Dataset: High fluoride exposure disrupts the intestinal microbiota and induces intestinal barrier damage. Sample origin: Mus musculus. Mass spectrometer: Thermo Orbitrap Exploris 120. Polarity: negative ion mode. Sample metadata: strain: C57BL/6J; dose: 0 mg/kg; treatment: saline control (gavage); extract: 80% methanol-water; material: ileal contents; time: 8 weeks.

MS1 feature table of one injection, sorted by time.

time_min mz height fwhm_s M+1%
3.65 499.064 1.0e6 2 24
3.65 192.066 2.9e6 2 11
3.65 409.059 2.7e6 3 19
3.65 342.191 2.6e6 2 21
3.65 381.227 1.7e6 3 23
3.65 244.004 1.7e6 9 -
3.65 347.134 1.2e6 3 17
3.65 404.174 1.0e6 2 39
3.65 275.103 1.0e6 2 19
3.65 199.097 8.9e5 2 -
3.65 859.248 8.1e5 6 59
3.65 298.202 5.8e5 2 -
3.65 230.139 5.1e5 3 -
3.65 597.218 5.1e5 2 36
3.66 516.262 1.1e6 4 -
3.66 304.122 7.5e5 4 -
3.66 280.103 7.1e5 2 18
3.66 321.145 5.8e5 2 -
3.66 273.170 5.1e5 3 -
3.66 617.223 1.4e6 2 36
3.67 395.207 1.8e6 3 27
3.67 298.111 1.1e6 2 19
3.67 300.127 1.0e6 2 15
3.67 365.080 4.3e6 3 22
3.67 318.101 2.6e6 3 13
3.67 427.233 2.5e6 3 23
3.67 379.212 2.1e6 3 21
3.67 559.159 1.1e6 3 28
3.67 237.080 6.7e5 6 -
3.67 410.167 5.4e5 4 20
3.67 401.087 5.3e5 2 -
3.68 332.116 9.3e5 4 18
3.68 346.077 5.6e5 2 -
3.68 288.145 5.6e5 2 -
3.68 508.221 2.5e6 3 27
3.68 376.143 1.1e6 10 -
3.68 261.134 1.0e6 3 17
3.68 388.143 5.8e5 3 31
3.68 121.029 5.0e5 3 -
3.69 203.002 3.7e6 4 9
3.69 392.138 1.1e6 3 20
3.69 215.092 1.1e6 3 -
3.69 172.098 8.7e5 2 -
3.69 187.097 5.9e5 4 -
3.70 160.842 1.6e6 15 -
3.70 346.096 6.1e5 3 -
3.70 401.181 5.2e5 4 -
3.70 240.124 2.1e6 4 16
3.70 561.175 7.7e5 3 31
3.70 320.117 4.5e6 4 15
3.70 214.108 4.1e6 2 9
3.70 406.153 1.5e6 4 23
3.70 228.124 1.5e6 2 -
3.70 241.108 1.4e6 3 14
3.70 333.639 9.6e5 5 43
3.70 296.113 7.8e5 2 -
3.70 380.061 7.7e5 2 -
3.70 164.836 5.2e5 23 -
3.71 162.023 8.6e5 2 -
3.71 349.149 4.2e6 2 16
3.71 511.284 1.5e6 4 -
3.71 477.103 1.2e6 2 30
3.71 207.069 8.6e5 4 -
3.71 305.134 5.0e5 4 -
3.72 511.148 3.9e6 4 25
3.72 369.064 1.2e6 3 21
3.72 287.055 1.2e6 3 15
3.72 625.176 1.2e6 2 32
3.72 254.103 9.7e5 5 16
3.72 298.129 7.6e5 2 -
3.72 525.270 1.0e6 3 31
3.72 579.171 9.4e5 2 31
3.72 513.138 8.9e5 2 26
3.72 505.080 7.3e5 2 24
3.73 173.081 2.0e6 2 12
3.73 380.991 1.1e6 4 -
3.73 359.113 9.7e5 2 25
3.73 411.201 5.3e5 3 -
3.73 306.137 1.4e6 3 17
3.73 527.285 1.1e6 2 -
3.73 344.207 6.8e5 2 -
3.73 600.084 6.4e5 3 30
3.73 617.223 5.9e5 2 -
3.73 573.291 5.3e5 2 -
3.74 489.049 1.9e6 2 24
3.74 229.108 1.6e6 2 11
3.74 814.309 9.6e5 2 45
3.74 202.108 9.1e5 2 -
3.74 371.106 5.3e5 3 -
3.74 302.143 5.3e5 2 -
3.74 308.153 5.2e5 3 -
3.74 532.131 5.1e5 2 32
3.74 531.129 5.0e5 3 -
3.74 248.005 5.0e5 3 -
3.75 430.153 1.1e6 3 21
3.75 344.116 8.0e5 3 17
3.75 420.078 6.2e5 3 -
3.75 335.117 5.4e5 3 -
3.75 253.017 5.4e5 4 -
3.75 262.111 1.7e6 3 13
3.75 425.217 1.4e6 3 22
3.75 389.123 1.4e6 3 36
3.75 413.124 1.1e6 3 27
3.75 832.320 1.1e6 2 47
3.75 439.269 6.1e5 3 25
3.76 546.273 1.4e6 14 28
3.76 509.239 1.3e6 2 -
3.76 516.261 8.4e5 3 -
3.76 444.132 8.0e5 3 -
3.76 567.225 7.7e5 2 40
3.76 290.106 6.5e5 2 -
3.76 910.497 6.3e5 2 49
3.76 555.244 6.1e5 2 -
3.76 362.163 2.7e6 4 26
3.76 361.150 6.0e5 8 -
3.76 273.170 5.9e5 2 -
3.76 411.038 5.9e5 6 -
3.76 393.118 5.7e5 2 -
3.76 431.191 5.6e5 6 -
3.76 287.149 5.4e5 6 -
3.76 304.176 5.2e5 2 -
3.77 234.080 8.6e5 7 -
3.77 163.040 7.8e5 5 -
3.77 377.196 7.4e5 5 32
3.77 317.115 5.7e5 2 -
3.77 498.252 2.1e6 4 -
3.77 889.258 8.4e5 5 -
3.77 661.158 6.0e5 5 -
3.78 405.122 1.0e6 2 -
3.78 364.179 7.7e5 3 -
3.78 513.175 6.1e5 2 36
3.78 598.265 5.7e5 3 -
3.78 395.007 1.6e6 4 18
3.78 455.211 1.2e6 2 -
3.78 171.102 7.9e5 2 -
3.78 75.149 6.3e5 3 -
3.78 534.279 6.1e5 4 -
3.78 243.123 6.1e5 3 -
3.78 523.148 2.2e6 5 27
3.78 278.106 1.7e6 3 11
3.78 365.196 1.3e6 3 27
3.78 284.095 7.7e5 2 -
3.78 367.085 7.6e5 4 -
3.78 301.165 6.7e5 3 -
3.78 488.159 6.1e5 2 -
3.79 322.132 3.0e6 3 14
3.79 300.145 2.7e6 2 13
3.79 718.383 1.3e6 1 47
3.79 251.059 1.3e6 4 -
3.79 385.122 9.5e5 3 -
3.79 286.165 7.6e5 3 -
3.79 499.255 7.6e5 5 -
3.79 491.189 7.1e5 2 -
3.79 230.978 1.5e6 11 -
3.79 240.124 1.4e6 2 -
3.79 948.369 1.4e6 2 51
3.79 688.282 7.1e5 1 -
3.79 330.101 7.0e5 8 -
3.79 615.208 6.3e5 5 -
3.79 801.421 6.2e5 1 -
3.79 522.237 5.2e5 2 -
3.80 447.092 3.9e6 2 18
3.80 508.219 1.5e6 3 -
3.80 346.132 1.4e6 3 -
3.80 125.068 1.4e6 3 -
3.80 757.393 9.2e5 2 -
3.80 802.308 9.2e5 3 -
3.80 347.134 7.5e5 2 -
3.80 411.238 5.3e5 4 -
3.80 125.065 4.9e5 3 -
3.80 332.117 4.2e6 4 18
3.80 374.127 2.2e6 5 25
3.80 743.414 2.0e6 2 44
3.80 87.009 1.7e6 40 -
3.80 388.179 1.6e6 6 41
3.80 527.250 1.1e6 4 -
3.80 409.095 8.5e5 3 -
3.80 884.403 6.1e5 3 70
3.80 318.137 6.0e5 3 -
3.80 317.105 5.2e5 5 -
3.80 569.258 5.0e5 3 -
3.81 351.217 1.8e6 2 28
3.81 360.111 1.6e6 3 -
3.81 206.082 1.1e6 2 -
3.81 117.019 7.1e5 70 -
3.81 497.111 6.8e5 3 -
3.81 390.158 3.8e6 3 17
3.81 336.148 2.4e6 3 18
3.81 76.702 1.4e6 3 -
3.81 363.180 1.4e6 2 -
3.81 76.814 5.5e5 2 -
3.82 397.222 1.2e6 2 -
3.82 359.043 1.1e6 3 -
3.82 276.091 9.5e5 3 -
3.82 568.255 9.4e5 4 -
3.82 303.606 5.5e5 14 -
3.82 181.054 5.3e5 4 -
3.82 75.009 1.6e6 33 -
3.82 332.153 9.9e5 3 -
3.82 288.619 6.8e5 7 -
3.82 397.099 5.4e5 3 -
3.83 525.270 4.5e6 2 34
3.83 284.150 9.6e5 2 -
3.83 544.257 8.0e5 11 -
3.83 523.254 6.7e5 5 -
3.83 395.092 1.5e6 5 -
3.83 322.096 1.3e6 2 -
3.83 248.096 1.1e6 3 -
3.83 236.092 1.1e6 2 -
3.83 344.116 1.0e6 1 -
3.83 485.166 7.9e5 2 -
3.83 485.221 6.9e5 5 -
3.83 376.179 6.2e5 8 -
3.83 289.165 5.4e5 1 -
3.84 352.125 2.3e6 3 20
3.84 674.320 2.2e6 5 -
3.84 228.123 1.2e6 2 -
3.84 410.166 9.9e5 3 -
3.84 360.148 7.3e5 10 -
3.84 259.118 6.7e5 3 -
3.84 209.045 6.0e5 2 -
3.84 541.112 6.0e5 5 -
3.84 349.201 2.6e6 2 23
3.84 395.207 2.0e6 2 27
3.84 381.028 1.8e6 4 -
3.84 335.117 1.5e6 4 -
3.84 759.409 6.9e5 2 -
3.84 327.087 6.7e5 2 -
3.84 392.174 6.1e5 5 -
3.84 380.174 5.0e5 5 -
3.84 172.098 4.9e5 1 -
3.85 378.194 7.1e5 3 -
3.85 211.061 5.7e5 2 -
3.85 373.149 1.4e6 3 -
3.85 588.211 1.3e6 3 -
3.85 469.280 1.1e6 5 37
3.85 675.324 8.9e5 5 -
3.85 287.149 7.7e5 3 -
3.85 543.187 7.4e5 2 -
3.85 360.184 5.1e5 2 -
3.86 244.155 1.0e6 2 -
3.86 535.090 6.7e5 3 -
3.86 294.137 6.1e5 3 -
3.86 291.090 5.5e5 4 -
3.86 317.114 5.3e5 2 -
3.86 388.143 5.1e5 3 -
3.86 197.807 2.2e6 11 -
3.86 555.128 1.7e6 5 37
3.86 336.656 1.5e6 5 -
3.86 245.093 7.0e5 2 -
3.86 529.954 5.6e5 3 -
3.86 171.066 5.5e5 5 -
3.86 544.338 5.0e5 2 -
3.87 231.123 2.2e6 2 -
3.87 343.646 2.1e6 5 43
3.87 132.571 1.1e6 4 -
3.87 404.174 5.7e5 11 -
3.87 646.325 1.4e6 4 53
3.87 598.266 8.2e5 4 -
3.87 164.035 6.5e5 2 -
3.87 349.131 6.3e5 3 -
3.87 589.214 5.2e5 4 -
3.87 381.100 2.8e6 3 21
3.87 302.160 1.7e6 2 -
3.87 423.274 1.1e6 4 -
3.87 288.181 1.1e6 2 -
3.87 801.206 7.8e5 4 -
3.87 530.588 6.4e5 3 -
3.87 333.639 6.3e5 4 -
3.87 236.007 6.0e5 6 -
3.87 701.368 5.6e5 3 -
3.88 379.212 2.8e6 2 31
3.88 199.805 1.0e6 7 -
3.88 265.071 9.4e5 3 -
3.88 439.269 8.0e5 5 -
3.88 841.237 5.7e5 6 -
3.88 473.257 5.3e5 2 -
3.88 239.092 3.3e6 2 14
3.88 513.236 3.0e6 2 -
3.88 392.137 2.0e6 3 -
3.88 315.123 1.1e6 2 -
3.88 287.611 1.0e6 3 42
3.88 191.074 9.4e5 4 -
3.88 197.081 8.7e5 3 -
3.88 195.102 8.6e5 2 -
3.88 497.180 8.4e5 5 -
3.88 299.149 6.7e5 3 -
3.88 573.246 5.6e5 2 -
3.88 445.207 5.6e5 5 -
3.89 268.118 4.3e6 2 14
3.89 484.273 2.8e6 3 41
3.89 535.373 8.8e5 3 36
3.89 337.038 7.4e5 7 -
3.89 303.606 5.6e5 2 -
3.89 602.228 1.3e6 2 -
3.89 348.148 1.3e6 3 -
3.89 320.153 9.4e5 4 -
3.89 335.022 7.7e5 3 -
3.89 235.088 6.0e5 6 -
3.90 286.603 2.0e6 4 -
3.90 241.108 1.7e6 3 14
3.90 195.810 1.6e6 10 -
3.90 411.111 1.2e6 3 -
3.90 365.232 6.3e5 2 -
3.90 497.202 5.0e5 2 -
3.90 362.163 3.4e6 3 23
3.90 524.298 2.4e6 21 -
3.90 377.196 2.0e6 2 -
3.90 487.236 1.1e6 3 -
3.90 429.212 8.8e5 2 -
3.90 73.372 8.2e5 2 -
3.90 601.228 6.4e5 2 -
3.90 672.305 6.1e5 3 -
3.91 304.614 1.6e6 13 29
3.91 270.134 1.4e6 2 -
3.91 609.386 9.6e5 2 48
3.91 383.170 7.6e5 1 -
3.91 185.082 6.1e5 2 -
3.91 467.264 6.0e5 2 -
3.91 216.124 2.8e6 2 -
3.91 256.155 1.6e6 1 -
3.91 439.161 1.1e6 1 -
3.91 243.077 8.2e5 1 -
3.91 558.311 6.2e5 1 -
3.92 381.227 1.9e6 2 -
3.92 544.294 1.5e6 1 -
3.92 508.237 1.4e6 2 36
3.92 374.163 8.5e5 5 -
3.92 386.163 8.1e5 2 -
3.92 364.996 7.8e5 1 -
3.92 347.116 7.3e5 3 -
3.92 659.329 5.8e5 3 -
3.92 816.455 2.9e6 1 -
3.92 526.247 2.8e6 7 -
3.92 395.116 1.9e6 2 -
3.92 235.064 1.0e6 1 -
3.94 329.102 3.6e6 2 -
3.94 896.517 2.7e6 1 -
3.94 545.278 2.5e6 2 -
3.94 260.096 2.1e6 2 -
3.94 336.147 1.2e6 2 -
3.95 367.012 2.9e6 2 -
3.95 514.147 2.3e6 3 -
3.95 221.085 1.5e6 3 -
3.95 612.252 3.0e6 9 -
3.96 349.132 2.1e6 2 -
3.96 388.178 2.1e6 3 -
3.98 128.823 4.3e6 8 -
4.00 847.443 3.7e6 3 -
4.01 332.153 4.1e6 4 -
4.02 519.288 3.9e6 8 -
4.03 83.940 1.6e6 2 -
4.04 514.578 3.2e6 1 -
4.04 836.331 3.8e6 3 82
4.04 365.080 2.5e6 4 -
4.05 351.017 3.4e6 5 -
4.05 259.064 2.3e6 3 -
4.05 526.246 3.9e6 4 -
4.05 548.298 3.7e6 6 -
4.05 875.438 2.2e6 3 -
4.06 894.501 2.7e6 2 -
4.06 379.211 2.5e6 2 -
4.06 351.090 2.5e6 4 -
4.06 323.039 2.3e6 3 -
4.06 75.009 2.3e6 3 -
4.06 250.111 2.0e6 3 -
4.06 877.451 1.6e6 2 -
4.06 498.253 1.6e6 3 -
4.07 610.236 2.2e6 2 -
4.07 87.009 1.9e6 11 -
4.07 128.319 1.5e6 2 -
4.07 358.132 1.2e6 3 -
4.08 363.167 2.4e6 3 -
4.08 128.068 3.4e6 3 -
4.08 521.322 2.1e6 2 -
4.08 542.314 1.8e6 3 -
4.08 834.319 1.7e6 2 -
4.09 421.258 2.9e6 2 -
4.09 228.009 1.8e6 5 -
4.09 569.166 1.5e6 4 -
4.09 128.319 1.4e6 2 -
4.09 393.194 9.5e5 3 -
4.09 576.265 3.1e6 3 -
4.09 337.038 2.4e6 4 -
4.09 556.294 2.1e6 3 -
4.09 814.439 1.8e6 1 -
4.09 275.095 1.3e6 4 -
4.10 614.208 2.6e6 5 -
4.10 366.101 1.7e6 3 -
4.10 529.244 1.1e6 3 -
4.10 928.471 2.6e6 2 48
4.10 783.196 1.4e6 2 -
4.10 350.163 1.2e6 3 -
4.10 573.328 1.0e6 3 -
4.10 344.153 9.1e5 5 -
4.10 407.079 9.0e5 2 -
4.11 609.386 3.6e6 2 -
4.11 535.338 2.6e6 2 -
4.11 613.196 1.2e6 6 -
4.11 255.159 7.7e5 1 -
